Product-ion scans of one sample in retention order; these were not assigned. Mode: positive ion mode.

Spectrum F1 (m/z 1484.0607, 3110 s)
706.6471 87
720.5680 999
721.6505 922
722.6708 44
735.5270 105
762.5846 60
763.6276 63
1027.4321 30
1283.7852 32
1355.1111 47
1466.2954 108

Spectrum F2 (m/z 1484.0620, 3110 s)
686.3383 248
720.8098 999
722.7462 439
723.3917 236
724.7690 182
734.5792 146
754.5049 172
759.6229 333
760.6796 161
761.5895 370
762.6670 480
763.7432 460
776.7229 139
808.5756 120
822.5835 62
833.3629 200
861.4578 80
905.7925 249
1206.2936 59
1426.3333 48

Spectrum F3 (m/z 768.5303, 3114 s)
505.2024 40
598.4587 27
599.7755 54
625.5835 311
626.5922 280
627.6412 999
670.5964 94
749.6898 38
750.6143 64

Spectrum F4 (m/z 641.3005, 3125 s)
249.2032 61
267.2219 999
340.0109 364
355.4056 87
622.3638 21
623.8013 356
624.4106 908

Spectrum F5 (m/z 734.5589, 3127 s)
183.9444 999
185.0447 275
186.0921 28
477.3517 40
496.3005 60
668.5463 22
707.4469 30

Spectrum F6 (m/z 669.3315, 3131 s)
145.0277 132
196.2213 454
284.3274 184
311.2161 315
336.9750 149
341.3539 452
347.3698 172
348.0839 462
399.1931 156
405.4834 183
409.4145 238
488.3551 351
527.1809 165
528.2709 244
571.1960 282
613.1347 409
623.5266 189
624.5830 999
634.3046 530
650.6304 197
651.5593 783
652.6251 411

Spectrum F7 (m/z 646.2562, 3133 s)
163.9349 89
184.0349 77
341.2354 114
342.3734 91
344.1504 94
363.3456 127
415.3372 84
473.4555 76
504.7354 140
505.3656 109
515.5448 82
526.1068 259
547.4388 68
586.2498 144
587.2335 81
601.4601 77
613.6465 86
623.7938 88
627.6785 999
628.7590 498
629.6910 120
637.5083 110

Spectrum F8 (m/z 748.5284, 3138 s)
184.0433 130
185.0460 34
361.2788 212
388.2666 999
607.5503 90
624.5482 23
730.5618 122

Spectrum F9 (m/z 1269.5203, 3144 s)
521.4626 180
585.5402 137
610.7299 234
617.5964 245
619.4272 999
621.2533 291
718.8949 189
783.8328 196
785.1453 177
802.5110 159
838.6810 208
946.8101 178
1003.5713 150
1022.0790 205
1038.0172 250
1110.8274 191
1183.7245 246
1189.0643 151
1212.9158 161
1251.0248 202
1251.9958 394
1252.9130 160

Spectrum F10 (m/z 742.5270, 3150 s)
599.5880 106
600.6401 320
601.5148 999
602.1467 34

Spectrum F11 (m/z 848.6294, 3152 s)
410.2861 187
664.6450 263
684.8892 139
687.3215 228
707.4590 395
719.5486 320
750.4834 288
789.5046 537
793.3870 999
805.3749 464
831.4390 201

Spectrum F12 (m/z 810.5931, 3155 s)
184.0785 999
185.1069 314
504.5004 70
531.3622 25
618.4833 67
625.7180 69
628.6285 61
630.8512 34
648.8341 37
712.7893 97
723.8137 26
751.0281 103
765.6630 63
792.8162 28

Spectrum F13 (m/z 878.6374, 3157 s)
329.2431 212
481.4078 157
528.2026 230
547.2854 226
568.4208 737
577.3741 640
625.8075 308
694.6879 211
770.4088 610
799.2760 616
822.4988 380
824.6105 548
834.2363 999
844.4946 698
859.6637 191
860.6512 919

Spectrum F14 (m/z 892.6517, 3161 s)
264.9562 29
385.1850 23
521.1476 37
606.4617 30
709.3960 999
725.3236 35
794.9673 25
804.8622 30
812.8395 85
833.5135 470

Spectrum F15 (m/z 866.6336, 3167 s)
305.9023 78
385.2202 120
597.2333 434
599.6917 210
612.4962 156
629.4428 55
648.3665 197
681.6453 353
683.5895 374
725.6532 999
768.7803 373
779.5339 159
826.8022 125

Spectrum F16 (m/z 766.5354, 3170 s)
183.9995 23
264.1390 23
323.1682 39
346.0982 32
585.7408 37
624.4718 91
625.5579 999
626.3531 31
668.6337 117
706.7400 109
710.6477 27
723.4048 26
749.8928 36
766.5315 758

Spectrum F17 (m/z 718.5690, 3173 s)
184.0550 255
297.0733 30
341.2519 13
377.0558 34
378.2968 73
379.2516 45
404.6666 92
451.2630 20
503.4255 37
576.6231 91
603.7075 31
674.6198 66
700.5270 44
701.8135 42
718.5692 999

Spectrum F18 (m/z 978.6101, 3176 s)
254.2502 363
265.0846 322
325.1743 282
330.0646 439
333.3834 456
350.1980 457
350.8740 525
592.4583 288
627.6517 347
629.6126 265
636.3264 312
656.8260 266
684.5835 344
785.5356 277
796.3005 511
806.7522 749
818.4498 399
859.9429 352
876.6600 372
935.5111 269
942.9899 320
960.7225 999

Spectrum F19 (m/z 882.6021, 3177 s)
313.1253 34
478.4234 246
500.2381 44
528.3459 34
550.4148 34
576.4421 28
580.3351 26
599.3571 34
601.6744 28
622.6337 38
671.5869 40
697.5552 47
699.6733 166
763.6139 36
793.5127 33
795.5923 999
796.4315 54
822.6462 424
823.5724 674
824.5388 47
825.2191 28
864.5598 90

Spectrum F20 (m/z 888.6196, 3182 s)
99.0563 21
146.9816 119
149.1938 21
170.8183 20
184.0728 58
262.0832 55
265.0063 53
283.0186 999
284.0223 133
493.1590 20
601.5122 39
606.5531 175
623.5005 166
705.4001 42
747.5034 44

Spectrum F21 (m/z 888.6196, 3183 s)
262.0131 103
282.9722 999
283.9610 184
504.4782 61
605.9960 84
606.6985 355
624.6260 47
627.6064 84
628.6412 711
639.4526 76
649.5239 57
703.7526 207
747.6301 182
790.5660 145
798.7869 68
806.6405 489
826.8484 56
829.6626 96
831.4655 61
845.6592 243
870.5967 129
879.4348 50

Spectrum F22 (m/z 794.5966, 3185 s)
183.9880 999
184.9814 260
185.9767 102
403.3569 22
611.5999 41
614.6359 48
632.6578 23
652.7605 21
653.6217 408
735.5605 385

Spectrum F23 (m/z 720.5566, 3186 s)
184.0085 999
184.9910 206
186.0720 68
285.2128 35
313.2561 27
523.5955 79
541.4248 63
579.5627 494
702.6790 27

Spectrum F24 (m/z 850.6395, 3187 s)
215.1749 36
217.9126 25
261.8878 27
412.2987 42
472.3661 91
489.1884 31
552.2167 58
564.3416 34
568.2594 29
587.3651 145
594.3560 39
651.9944 50
653.7070 34
696.5596 32
728.5066 53
749.5677 53
752.7333 177
753.4346 33
792.7843 105
796.6974 118
832.7173 271
850.6273 999

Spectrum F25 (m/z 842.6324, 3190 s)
207.9685 32
403.3462 25
554.5156 25
638.4963 23
655.5354 60
656.5571 172
657.5964 999
659.5963 50
701.5723 220
709.8507 24
744.6650 117
755.7114 38
783.6990 105
784.8506 50
824.5074 29
825.4637 39

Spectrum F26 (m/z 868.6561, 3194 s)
207.8854 197
231.9402 190
530.3499 289
577.5379 216
590.3445 315
626.5072 214
628.7043 182
661.5335 171
683.5364 178
726.7340 318
727.6758 958
781.6282 999
785.6072 187
809.5518 513
810.7493 296
812.3644 205
824.3574 205
825.5619 303
832.8542 177
850.6102 413
851.6478 550
856.8490 229

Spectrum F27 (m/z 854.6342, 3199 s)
184.0851 177
247.0765 160
248.2323 241
365.1645 80
441.4709 105
448.4070 255
470.4547 215
527.3781 158
661.2869 125
756.8866 204
767.8148 140
784.3591 236
795.5662 506
822.4019 63
835.9877 411
836.6145 999

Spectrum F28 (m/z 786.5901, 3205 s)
183.9442 999
184.9792 374
186.0124 197
224.8585 42
402.3448 36
410.1119 62
446.2853 26
497.4258 54
498.4600 25
504.5150 109
506.7850 65
518.1804 101
555.9199 158
603.6870 28
626.2939 44
645.4740 194
649.7814 48
698.8782 95
743.7028 203
768.8033 212
780.6565 61
782.0024 59

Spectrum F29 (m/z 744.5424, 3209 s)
184.0299 999
184.9558 62
291.1537 40
333.3608 40
403.4316 50
404.3187 77
479.3004 58
517.5214 87
582.5004 49
585.4646 73
601.6445 52
602.5433 687
603.5837 261
645.7208 320
647.3719 55
656.6339 50
658.8389 59
684.6586 145
687.5190 49
699.7719 40
707.8882 38
725.8442 249

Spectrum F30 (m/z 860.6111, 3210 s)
183.9847 999
578.7419 33
653.6707 43
675.6461 156
762.7983 25
773.5518 86
818.6362 22
842.7975 43

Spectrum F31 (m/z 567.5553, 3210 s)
181.0910 162
185.0047 164
211.2482 241
229.2675 555
283.3037 220
313.1147 495
339.2091 300
342.7203 109
353.0447 249
367.4061 85
491.8394 54
495.3736 423
511.3929 264
512.4770 439
549.4932 999

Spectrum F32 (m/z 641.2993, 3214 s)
179.0980 36
181.0247 77
213.1897 94
267.2119 29
313.3244 159
326.8609 47
500.1652 31
541.5771 200
585.2610 54
596.5590 58
622.7258 999
623.6534 203

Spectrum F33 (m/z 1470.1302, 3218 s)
734.7013 794
735.6229 999
736.5740 310
748.6136 115
749.6162 158
750.6028 52
917.6527 41
918.6862 72
919.6732 23
1410.1040 35
1411.1144 30

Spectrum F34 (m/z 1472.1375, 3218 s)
124.9998 45
184.0733 999
185.0770 212
186.0776 117

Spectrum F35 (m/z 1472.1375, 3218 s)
419.1671 35
479.0326 113
734.7334 304
735.6715 333
736.5229 999
737.5427 77
751.7643 104
918.8038 217
920.8090 74
930.8348 73

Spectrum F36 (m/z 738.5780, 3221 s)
124.9999 35
184.0733 999
185.0770 407
186.0777 419
187.0812 87

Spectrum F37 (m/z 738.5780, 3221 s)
183.9951 999
185.0006 447
185.9924 437
187.0519 115
187.9730 24
480.4070 30
498.3886 24

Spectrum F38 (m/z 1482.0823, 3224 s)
710.7478 107
734.7096 437
735.6598 669
736.5800 480
738.5546 53
744.6671 44
745.6212 112
746.7575 430
747.6411 173
748.6436 410
750.6112 57
762.7686 33
858.4178 43
870.9222 44
930.9587 55
985.9209 493
1114.0170 999
1115.0693 283
1115.6752 36
1365.0895 73
1396.9233 83
1475.9161 79

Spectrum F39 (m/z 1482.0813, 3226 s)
570.3937 26
694.8127 27
734.6631 483
735.6591 999
736.6165 254
737.5554 78
747.6678 124
748.7701 35
749.5700 111
750.6094 52
1112.8984 51

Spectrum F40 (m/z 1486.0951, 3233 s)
570.5500 132
571.7126 185
694.7264 139
695.5730 364
696.8579 48
735.7499 431
736.6537 715
737.6563 659
738.8302 111
746.8102 80
749.5515 68
750.8833 75
751.9146 59
753.7615 389
754.7520 999
755.6525 221
764.5495 41
937.4500 44
1107.3601 42
1253.8964 309
1426.0691 133
1469.0670 42

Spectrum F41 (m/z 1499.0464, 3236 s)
364.3126 103
731.6707 177
734.6583 381
735.5861 696
736.7325 868
737.6696 499
738.6067 258
748.7834 90
749.6519 454
750.6404 440
751.6685 193
760.6519 114
761.6540 500
762.7361 999
763.6470 633
764.7513 378
768.6489 674
776.6840 131
951.8201 390
1132.2755 203
1133.9569 80
1438.9985 162

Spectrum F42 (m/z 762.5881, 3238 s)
184.0046 999
184.9894 272
186.0025 119

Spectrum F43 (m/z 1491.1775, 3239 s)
731.6715 533
745.6599 24
756.6387 47
760.6212 832
774.7064 62
914.7660 24
943.6626 999
944.5026 52

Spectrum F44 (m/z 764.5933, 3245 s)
124.9999 80
127.0041 29
184.0734 999
185.0771 413
186.0777 446
187.0812 91

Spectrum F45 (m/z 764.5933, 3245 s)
183.9915 999
184.9402 665
186.0148 412
187.1331 191
188.1535 38
262.2895 22
264.2302 26
418.2449 30
508.5356 21
509.3253 50
525.4130 36
551.0444 24
579.7617 35
584.6661 27
623.5366 362
636.5831 46
721.2646 30
734.9253 21
735.6544 48

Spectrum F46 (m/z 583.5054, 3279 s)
135.8542 63
169.0983 74
187.1182 54
189.1205 110
199.1246 59
201.2118 56
207.1778 112
269.2786 314
277.2233 135
279.2289 999
299.2245 74
353.3050 68
377.2987 62
381.4388 138
383.3364 86
427.4663 80
491.5555 122
492.2971 64
509.5210 109
540.5807 74
547.6233 65
565.7249 242

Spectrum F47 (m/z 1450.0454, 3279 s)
361.4078 120
362.2858 82
364.1706 365
365.2118 170
366.0386 42
583.5865 63
584.6152 131
585.5950 58
707.6571 63
708.5305 39
723.5262 38
724.5521 673
725.6525 999
726.5521 502
946.8130 63
947.7527 165
948.7709 222

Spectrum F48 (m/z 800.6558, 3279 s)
106.8536 37
124.9993 56
139.0153 67
155.0881 26
184.0730 999
185.0766 216
186.0781 34
198.0887 464
256.0595 34
724.9152 31

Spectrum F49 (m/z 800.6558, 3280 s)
184.0051 522
185.1829 52
219.1597 51
269.1317 83
299.2038 66
313.2056 103
385.4413 213
416.3518 541
440.4184 184
502.3300 51
505.3875 112
617.3470 101
659.6002 373
671.7345 113
676.4146 52
677.6254 170
740.9425 275
741.5706 999
749.7072 79
757.4917 856
781.2015 55
782.7252 584

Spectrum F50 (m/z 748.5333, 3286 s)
184.1193 432
361.2587 35
364.2593 61
385.4173 67
386.2946 257
387.4282 75
417.7918 43
441.2235 47
463.1523 31
465.4404 35
496.2643 48
578.4492 50
603.5607 49
606.6129 209
607.6623 87
624.7411 147
625.6213 581
703.5404 185
704.5671 999
705.5262 305
730.0309 85
731.5277 55

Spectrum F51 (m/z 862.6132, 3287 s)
184.0058 999
185.0063 197
186.0913 82
207.9968 52
551.5426 32
552.4860 35
577.6970 23
602.5822 31
620.6823 37
651.5577 346
652.5957 30
655.5634 226
677.5745 506
678.3530 22
764.8500 55
775.6646 184
782.6803 57
804.4100 23
826.4443 24

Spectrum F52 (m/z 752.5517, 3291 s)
185.0667 119
203.2030 75
247.0085 53
270.2728 63
303.2158 111
327.2839 47
364.2552 39
366.2872 86
390.3619 270
391.3615 235
487.1485 127
572.4812 83
605.6715 105
626.5936 145
627.5857 695
628.5701 999
629.5077 159
655.5626 30
666.3878 56
714.9745 96
721.5748 161
734.5582 44

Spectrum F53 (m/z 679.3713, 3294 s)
157.0746 194
165.0937 285
171.1470 529
187.1592 510
234.0908 403
237.9864 233
241.1883 534
322.0677 749
341.2613 999
367.1787 322
623.0534 676
662.4635 802

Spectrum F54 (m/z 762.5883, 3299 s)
184.0582 999
185.0456 298
186.0180 181
260.1232 84
384.8279 40
552.3795 129

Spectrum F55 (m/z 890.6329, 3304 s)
205.2044 258
292.1999 168
562.9437 107
612.4211 268
621.8048 175
705.7808 999
735.8527 161
749.5305 269
792.8561 224
808.8096 770
821.7745 331
832.5527 109
834.6415 996
848.4789 415
872.8496 275

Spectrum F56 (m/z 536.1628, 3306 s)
147.0656 35
149.0448 648
167.0553 127
221.0842 135
223.0632 107
225.0428 47
239.0947 56
281.0509 823
299.0614 999
326.9655 64
341.0174 103
344.9762 261
355.0702 25
359.0281 154
415.0362 419

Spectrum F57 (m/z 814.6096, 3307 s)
124.9998 83
127.0041 25
184.0732 999
185.0768 426
186.0776 385
187.0809 82

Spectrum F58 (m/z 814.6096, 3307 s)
184.0385 999
185.1056 614
186.0862 530
187.0653 122
188.1135 30
344.2834 24
504.0212 35
507.3694 60
528.1941 65
529.3684 27
530.4482 26
629.5254 31
673.6156 62
771.5546 71

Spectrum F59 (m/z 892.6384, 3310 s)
506.4164 182
508.4460 195
526.4268 468
550.7575 178
568.7959 215
608.3658 329
625.5284 173
627.6163 999
632.8000 255
707.5347 520
708.8555 142
709.6174 189
749.7601 124
751.6993 128
781.5227 183
805.5367 210
810.7874 162
819.6345 130
832.7303 482
833.4808 123
874.7562 312
892.6281 145

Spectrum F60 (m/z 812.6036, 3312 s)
184.0283 999
185.0023 291
186.1222 114

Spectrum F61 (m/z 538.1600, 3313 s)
149.0447 999
150.0436 134
151.0415 293
167.0553 217
169.0518 61
221.0840 155
223.0646 143
225.0443 72
281.0509 699
282.0513 293
283.0479 793
299.0614 828
300.0618 394
301.0584 937
328.9619 76
343.0151 133
344.9756 155
345.9766 104
346.9734 382
361.0259 220
416.0361 97
417.0339 637

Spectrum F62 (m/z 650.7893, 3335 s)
143.0626 69
147.0719 88
149.1337 138
159.0810 128
197.1173 65
199.1851 129
201.1235 145
223.1910 123
224.2455 66
226.1966 111
253.2028 163
267.2335 178
281.1943 153
289.2946 67
293.2768 92
341.3700 999
342.8962 69
385.4135 81
387.6531 84
396.7238 80
541.8428 118
595.9153 71

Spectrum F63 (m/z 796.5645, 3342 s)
146.9816 284
184.0730 999
185.0766 121
186.0777 55
341.3051 37
399.4379 20
591.5352 118
613.5162 156
627.5333 22
655.5499 59
737.5091 46

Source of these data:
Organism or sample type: Mus musculus
Acquired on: LTQ Orbitrap Velos
Study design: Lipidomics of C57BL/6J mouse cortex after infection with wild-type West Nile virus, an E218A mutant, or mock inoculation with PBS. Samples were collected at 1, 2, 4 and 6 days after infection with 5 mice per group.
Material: brain cortex
Method: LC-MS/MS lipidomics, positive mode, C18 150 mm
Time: 6 days
Treatment: West Nile virus E218A mutant
Strain: C57BL/6J
Extract: MPLEx chloroform/methanol, lipid phase
Dataset: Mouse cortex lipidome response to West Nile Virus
